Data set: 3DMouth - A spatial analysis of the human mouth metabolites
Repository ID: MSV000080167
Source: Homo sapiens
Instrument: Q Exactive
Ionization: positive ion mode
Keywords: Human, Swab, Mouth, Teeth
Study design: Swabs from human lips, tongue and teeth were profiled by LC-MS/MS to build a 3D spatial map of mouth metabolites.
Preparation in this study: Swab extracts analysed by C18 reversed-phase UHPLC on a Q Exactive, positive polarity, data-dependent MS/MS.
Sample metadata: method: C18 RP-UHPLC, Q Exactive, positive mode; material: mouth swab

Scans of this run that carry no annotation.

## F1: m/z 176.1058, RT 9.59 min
81.0452(2), 82.0531(38), 83.0564(2), 83.0610(4), 86.0242(2), 93.0452(6), 94.0530(12), 95.0608(22), 96.0450(1), 96.0687(3), 97.0765(2), 107.0607(2), 108.0567(2), 108.0685(8), 109.0399(3), 109.0769(3), 110.0716(5), 111.0795(1), 119.0607(1), 120.0558(7), 122.0715(4), 134.0714(49), 135.0791(100), 136.0742(5), 136.0853(9), 137.0821(5), 137.0945(2), 148.0868(3), 149.0822(3), 149.0944(1), 150.1026(1), 153.0896(7), 160.0865(2), 161.0821(9), 176.1057(75)

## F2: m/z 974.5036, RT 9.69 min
87.0446(5), 89.0602(10), 91.0578(6), 95.0164(4), 103.0758(100), 104.0791(5), 115.0757(4), 117.0912(4), 133.0860(5), 147.0472(9), 147.1015(29), 148.1048(2), 149.0446(2), 159.1015(4), 165.0577(2), 167.0554(8), 181.0711(1), 191.0735(4), 195.0504(3), 207.0868(2), 221.0843(3), 225.0427(4), 235.0993(2), 237.0793(3), 239.0948(20), 240.0950(4), 249.0796(2), 251.1119(1), 255.0902(2), 285.0095(3), 299.0614(12), 300.0622(3), 311.0973(2), 355.0697(3), 447.3469(2), 974.5024(4)

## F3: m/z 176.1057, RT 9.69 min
81.0453(2), 82.0531(37), 83.0564(2), 83.0610(4), 86.0242(1), 93.0452(7), 94.0530(14), 95.0608(20), 96.0448(1), 96.0687(2), 97.0766(1), 107.0606(2), 108.0569(2), 108.0685(9), 109.0399(2), 109.0770(2), 110.0715(4), 120.0558(7), 122.0714(3), 126.0424(1), 134.0713(50), 135.0791(100), 136.0741(4), 136.0841(8), 137.0821(4), 137.0945(2), 148.0868(2), 149.0822(2), 149.0944(1), 150.1023(1), 153.0895(5), 160.0865(1), 161.0820(9), 176.1056(68)

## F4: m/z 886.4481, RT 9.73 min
87.0446(4), 89.0602(5), 91.0579(5), 95.0163(4), 103.0757(100), 104.0790(4), 115.0756(4), 117.0912(2), 133.0860(3), 147.0471(10), 147.1015(24), 148.1045(2), 149.0445(2), 159.1015(3), 165.0578(1), 167.0553(8), 181.0713(2), 191.0733(4), 195.0503(3), 207.0864(2), 221.0840(3), 225.0428(4), 235.0993(2), 237.0789(5), 239.0948(15), 240.0953(3), 249.0792(2), 251.1124(2), 255.0895(2), 285.0090(3), 299.0614(10), 300.0620(3), 311.0975(3), 355.0697(2), 447.3464(2), 886.4481(3)

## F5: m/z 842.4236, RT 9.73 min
87.0445(3), 89.0601(5), 91.0578(4), 95.0163(3), 103.0757(100), 104.0790(5), 115.0756(3), 117.0912(2), 133.0859(2), 147.0471(9), 147.1015(25), 148.1048(2), 149.0445(2), 159.1015(3), 167.0553(6), 181.0709(3), 191.0734(4), 195.0503(3), 207.0868(3), 221.0845(2), 225.0426(4), 235.0997(2), 237.0789(6), 239.0948(14), 240.0953(3), 249.0788(2), 251.1125(2), 255.0901(2), 281.1046(1), 285.0088(2), 299.0615(10), 300.0619(3), 311.0974(3), 355.0688(2), 447.3463(2), 842.4239(3)

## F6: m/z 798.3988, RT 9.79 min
87.0454(2), 89.0611(4), 91.0579(4), 95.0164(2), 103.0757(100), 104.0791(5), 115.0756(3), 117.0912(2), 133.0860(2), 147.0472(4), 147.1015(24), 148.1052(2), 159.1016(2), 167.0554(5), 181.0711(4), 191.0762(3), 195.0533(2), 207.0868(4), 221.0879(2), 225.0429(4), 237.0788(8), 238.0801(2), 239.0949(11), 240.0997(2), 249.0794(2), 251.0578(2), 251.1169(2), 255.0896(2), 281.1055(2), 285.0094(2), 299.0614(9), 300.0625(2), 311.0973(4), 355.0694(2), 447.3465(2), 798.3970(2)

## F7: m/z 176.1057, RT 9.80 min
81.0452(2), 82.0531(35), 83.0564(2), 83.0609(4), 86.0241(1), 93.0452(6), 94.0530(13), 95.0608(20), 96.0448(1), 96.0687(3), 97.0767(1), 107.0606(2), 108.0568(2), 108.0685(9), 109.0399(2), 109.0770(2), 110.0716(3), 111.0795(1), 120.0558(6), 122.0714(3), 126.0425(1), 134.0713(49), 135.0791(100), 136.0739(4), 136.0843(8), 137.0819(4), 137.0944(1), 148.0867(3), 149.0821(3), 149.0943(1), 150.1023(1), 153.0896(6), 160.0868(1), 161.0820(8), 176.1057(69)

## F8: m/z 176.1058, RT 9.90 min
81.0452(2), 82.0531(35), 83.0564(2), 83.0609(3), 86.0242(1), 93.0452(6), 94.0530(11), 95.0608(18), 96.0448(1), 96.0686(2), 97.0765(1), 107.0607(2), 108.0569(2), 108.0685(8), 109.0399(2), 109.0768(2), 110.0715(3), 120.0558(6), 122.0714(3), 134.0714(44), 135.0791(100), 136.0741(4), 136.0844(8), 137.0820(4), 137.0943(1), 148.0868(3), 149.0821(3), 149.0944(1), 150.1026(1), 153.0896(7), 160.0866(1), 161.0820(8), 176.1057(68)

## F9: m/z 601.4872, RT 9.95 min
103.0758(6), 197.0115(19), 198.0114(3), 198.9909(13), 199.9906(2), 210.9911(2), 213.0064(35), 214.0067(5), 214.9856(41), 215.9858(8), 216.9825(2), 217.0014(4), 229.0013(100), 230.0014(19), 230.9790(7), 231.0018(5), 231.0170(5), 231.9807(2), 232.9964(26), 233.9964(4), 247.0119(34), 248.0119(7), 248.9898(9), 249.9922(2), 267.0896(10), 268.0904(3), 281.1052(9), 282.1059(3), 283.0833(7), 284.0852(2), 297.0994(6), 298.1037(2), 299.0781(4), 435.2787(2), 447.3482(4), 601.4861(55)

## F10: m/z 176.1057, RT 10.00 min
81.0452(2), 82.0531(35), 83.0563(2), 83.0609(3), 86.0241(1), 93.0452(7), 94.0530(14), 95.0608(19), 96.0448(1), 96.0686(2), 97.0767(1), 107.0607(2), 108.0570(1), 108.0685(9), 109.0399(2), 109.0770(2), 110.0715(3), 120.0558(6), 122.0714(2), 134.0713(50), 135.0791(100), 136.0740(3), 136.0841(8), 137.0820(3), 137.0943(1), 148.0866(2), 149.0821(2), 149.0943(1), 150.1023(1), 153.0895(6), 160.0866(1), 161.0820(8), 176.1056(66)

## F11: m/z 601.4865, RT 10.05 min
103.0759(4), 197.0116(20), 198.0115(4), 198.9910(13), 199.9904(2), 210.9905(1), 213.0065(31), 214.0069(7), 214.9857(37), 215.9852(6), 216.9831(2), 217.0015(4), 229.0014(100), 230.0014(16), 230.9794(7), 230.9990(4), 231.0189(5), 232.9962(25), 233.9963(5), 247.0119(40), 248.0117(7), 248.9903(10), 249.0129(2), 249.9913(1), 267.0896(8), 268.0905(2), 281.1056(11), 282.1048(3), 283.0834(6), 297.1007(6), 298.1006(2), 299.0789(3), 317.0907(1), 435.2752(4), 447.3446(3), 601.4857(56)

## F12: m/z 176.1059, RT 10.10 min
81.0453(2), 82.0531(37), 83.0564(2), 83.0610(3), 86.0242(2), 93.0452(6), 94.0531(12), 95.0609(20), 96.0448(1), 96.0687(2), 97.0767(1), 107.0607(2), 108.0571(2), 108.0685(9), 109.0400(3), 109.0770(2), 110.0716(3), 120.0558(6), 122.0715(3), 126.0423(1), 134.0714(46), 135.0791(100), 136.0742(4), 136.0850(8), 137.0821(4), 137.0944(1), 148.0867(2), 149.0822(2), 149.0944(1), 150.1024(1), 153.0896(6), 160.0864(1), 161.0821(9), 176.1057(71)

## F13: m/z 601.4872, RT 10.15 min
103.0757(7), 197.0116(19), 198.0114(4), 198.9911(12), 199.0083(2), 213.0065(33), 214.0065(7), 214.9856(41), 215.9855(7), 216.9832(2), 217.0013(4), 229.0013(100), 230.0013(17), 230.9794(6), 230.9991(3), 231.0191(4), 232.9964(28), 233.9958(5), 234.9948(1), 247.0118(39), 248.0125(6), 248.9909(9), 249.0116(2), 249.9917(1), 267.0894(9), 281.1059(11), 282.1051(2), 283.0828(8), 284.0855(1), 297.1002(6), 298.1031(1), 299.0783(3), 317.0890(2), 435.2769(4), 447.3468(5), 601.4861(61)

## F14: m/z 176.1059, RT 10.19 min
81.0453(2), 82.0531(37), 83.0563(2), 83.0609(4), 86.0241(2), 93.0452(6), 94.0530(13), 95.0608(20), 96.0449(1), 96.0686(3), 97.0766(1), 107.0606(2), 108.0568(2), 108.0685(9), 109.0399(3), 109.0770(2), 110.0715(3), 111.0795(1), 119.0604(1), 120.0558(6), 122.0714(2), 126.0424(1), 134.0713(49), 135.0791(100), 136.0740(4), 136.0843(8), 137.0820(4), 137.0945(2), 148.0867(2), 149.0822(3), 149.0943(1), 150.1024(1), 153.0895(6), 160.0866(1), 161.0820(9), 176.1056(68)

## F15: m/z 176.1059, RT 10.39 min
81.0453(2), 82.0531(33), 83.0564(2), 83.0610(3), 86.0241(1), 93.0452(6), 94.0530(12), 95.0609(18), 96.0449(1), 96.0687(2), 97.0766(1), 107.0607(2), 108.0570(1), 108.0685(8), 109.0400(3), 109.0769(2), 110.0716(3), 120.0558(6), 122.0715(2), 134.0714(48), 135.0791(100), 136.0741(4), 136.0843(8), 137.0821(3), 137.0945(2), 148.0868(2), 149.0822(2), 149.0944(1), 150.1025(1), 153.0896(6), 160.0865(1), 161.0820(8), 176.1057(65)

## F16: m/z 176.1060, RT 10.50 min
81.0452(2), 82.0531(39), 83.0564(2), 83.0609(3), 86.0242(2), 93.0452(6), 94.0530(12), 95.0608(21), 96.0448(1), 96.0686(3), 97.0766(2), 107.0607(2), 108.0568(2), 108.0685(8), 109.0399(2), 109.0769(2), 110.0716(3), 111.0794(1), 120.0558(7), 122.0715(3), 126.0423(1), 134.0713(46), 135.0791(100), 136.0741(4), 136.0847(8), 137.0820(4), 137.0944(2), 148.0867(2), 149.0821(3), 149.0943(1), 150.1025(1), 153.0895(6), 160.0867(1), 161.0820(9), 176.1056(73)

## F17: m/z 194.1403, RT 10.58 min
81.0454(11), 83.0610(23), 85.0775(42), 95.0610(21), 97.0765(35), 98.0717(22), 107.0607(10), 108.0560(14), 109.0763(26), 110.0717(60), 111.0803(21), 111.0933(60), 112.0873(86), 122.0715(27), 123.0682(23), 124.0872(27), 125.0839(18), 126.0664(10), 126.1043(11), 135.0935(10), 136.0870(100), 137.1090(18), 138.0663(10), 138.1026(23), 149.0842(47), 150.0663(16), 150.1026(23), 151.0976(38), 152.0950(13), 152.1202(23), 153.0770(10), 153.1156(45), 177.1133(73), 178.1365(12), 179.1316(12), 194.1431(68)

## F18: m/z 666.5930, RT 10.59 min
103.0757(7), 137.0103(1), 147.1036(1), 153.0034(10), 155.0190(22), 155.0703(2), 156.0211(2), 157.0006(2), 157.0179(1), 171.0139(100), 172.0166(11), 172.9959(2), 173.0136(3), 391.3059(17), 392.3082(6), 393.3047(2), 407.3015(3), 408.3112(1), 447.3453(2), 643.5879(11), 644.5902(9), 645.5887(2)

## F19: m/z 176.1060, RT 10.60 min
81.0453(2), 82.0531(39), 83.0564(2), 83.0610(3), 86.0242(1), 93.0452(6), 94.0530(13), 95.0608(21), 96.0448(1), 96.0687(3), 97.0766(1), 107.0607(2), 108.0571(1), 108.0685(9), 109.0399(2), 109.0770(2), 110.0716(3), 111.0794(1), 120.0558(6), 122.0714(2), 126.0424(1), 134.0714(49), 135.0791(100), 136.0741(4), 136.0842(8), 137.0820(4), 137.0943(1), 148.0867(2), 149.0822(2), 149.0945(2), 150.1023(1), 153.0896(7), 160.0867(1), 161.0820(9), 176.1056(72)

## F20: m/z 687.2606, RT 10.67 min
89.0612(20), 91.0585(10), 95.0171(10), 103.0758(100), 133.0873(8), 147.0486(9), 147.1037(19), 167.1200(4), 171.0159(6), 225.0456(7), 309.2833(5), 449.8804(5), 619.5408(23), 620.5430(5), 639.6099(5), 654.7712(5), 687.2606(39)

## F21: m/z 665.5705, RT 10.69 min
103.0757(5), 137.0083(1), 147.1016(1), 153.0033(10), 155.0190(22), 155.0701(2), 156.9982(1), 171.0139(100), 172.0132(6), 172.9937(2), 389.2917(1), 391.3058(20), 392.3077(4), 407.3007(4), 447.3490(2), 643.5869(15), 644.5890(4), 665.5685(12)

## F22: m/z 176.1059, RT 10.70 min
81.0453(1), 82.0531(37), 83.0563(2), 83.0609(3), 86.0241(1), 93.0452(5), 94.0530(12), 95.0608(18), 96.0448(1), 96.0686(3), 97.0767(1), 107.0607(1), 108.0560(1), 108.0685(8), 109.0399(2), 109.0773(1), 110.0715(3), 120.0558(6), 122.0715(2), 126.0424(1), 134.0713(44), 135.0791(100), 136.0740(3), 136.0837(8), 137.0819(3), 137.0943(1), 148.0867(2), 149.0821(2), 149.0945(1), 150.1024(1), 153.0895(6), 160.0868(1), 161.0820(8), 176.1056(71)

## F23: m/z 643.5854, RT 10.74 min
90.9781(6), 95.0869(4), 103.0770(28), 120.9673(6), 153.0046(9), 155.0214(24), 171.0140(100), 172.0162(16), 176.9653(5), 327.2312(9), 388.0873(5), 391.3105(11), 417.2950(5), 523.4774(6), 546.4716(6)

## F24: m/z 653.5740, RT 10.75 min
94.8893(2), 98.9381(1), 103.0769(14), 115.9329(1), 147.1032(2), 151.0249(2), 153.0042(4), 155.0190(13), 167.0194(13), 169.0348(27), 171.0139(55), 172.0159(3), 172.9954(2), 180.9734(2), 185.0296(88), 186.0337(9), 207.0892(2), 284.0103(2), 653.5716(100)

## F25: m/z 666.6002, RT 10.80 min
90.9782(3), 103.0770(5), 137.0101(2), 153.0055(10), 155.0190(20), 156.0217(2), 157.0005(2), 158.9643(3), 171.0139(100), 172.0165(10), 172.9957(2), 173.0135(3), 226.9553(5), 389.2986(1), 391.3057(17), 392.3080(6), 393.3127(1), 407.2994(3), 408.3101(1), 447.3566(1), 643.5873(12), 644.5896(8), 645.5938(2)

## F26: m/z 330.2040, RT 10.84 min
83.0610(10), 90.9770(2), 124.0871(84), 125.0709(4), 125.0907(5), 148.0869(12), 165.1134(79), 166.0975(17), 166.1166(7), 189.1144(1), 190.0981(2), 196.0205(7), 207.1239(100), 208.1273(14), 230.1398(8), 231.1241(2), 231.1431(1), 330.2040(2)

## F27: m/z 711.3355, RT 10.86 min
89.0607(1), 90.9781(2), 103.0769(9), 147.1032(1), 158.9662(1), 226.9544(1), 259.0052(3), 413.1055(1), 463.1923(1), 503.2196(1), 504.2339(1), 536.2240(1), 537.4974(1), 543.1548(2), 583.1833(1), 584.1910(1), 585.1949(1), 597.4423(2), 631.3761(29), 632.3799(14), 633.3905(2), 711.3326(100)

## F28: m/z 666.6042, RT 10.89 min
103.0760(2), 137.0101(2), 153.0033(10), 155.0190(23), 156.0211(2), 157.0003(2), 171.0139(100), 172.0166(11), 172.9958(2), 173.0135(3), 391.3056(18), 392.3076(6), 401.2221(2), 407.3020(4), 447.3564(2), 569.4019(9), 570.4038(3), 643.5868(12), 644.5897(9), 645.5872(3)

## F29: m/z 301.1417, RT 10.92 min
80.9487(8), 82.9462(8), 106.0879(9), 110.0726(11), 133.9319(9), 151.0990(7), 151.9409(46), 192.1268(9), 208.8857(7), 209.8798(61), 211.8952(28), 213.9110(6), 218.1417(8), 229.9058(6), 238.8821(26), 239.8870(80), 249.8762(14), 256.8927(12), 269.8968(100), 283.2101(7), 297.8923(85)

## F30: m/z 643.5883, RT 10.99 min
77.8969(4), 81.0709(4), 93.1015(4), 93.1068(4), 103.0770(4), 155.0091(5), 155.0209(19), 171.0141(100), 172.0148(5), 263.0745(4), 391.3128(17), 545.4654(4)

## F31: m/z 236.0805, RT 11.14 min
84.9603(32), 99.9885(15), 100.9914(3), 102.9717(11), 113.9650(4), 115.9655(13), 116.9737(3), 117.9992(14), 119.0027(5), 131.9762(3), 133.9760(5), 136.0095(5), 155.0704(55), 155.9767(5), 159.0691(11), 163.0279(29), 169.9350(3), 172.0584(6), 172.9801(11), 179.1088(4), 181.0406(5), 183.9149(15), 190.9277(5), 201.9259(15), 203.9412(12), 206.9810(4), 212.9478(5), 213.9258(56), 213.9434(20), 214.0888(25), 216.9156(4), 219.9353(10), 229.0779(4), 230.9603(6), 231.9357(6), 236.0804(100)
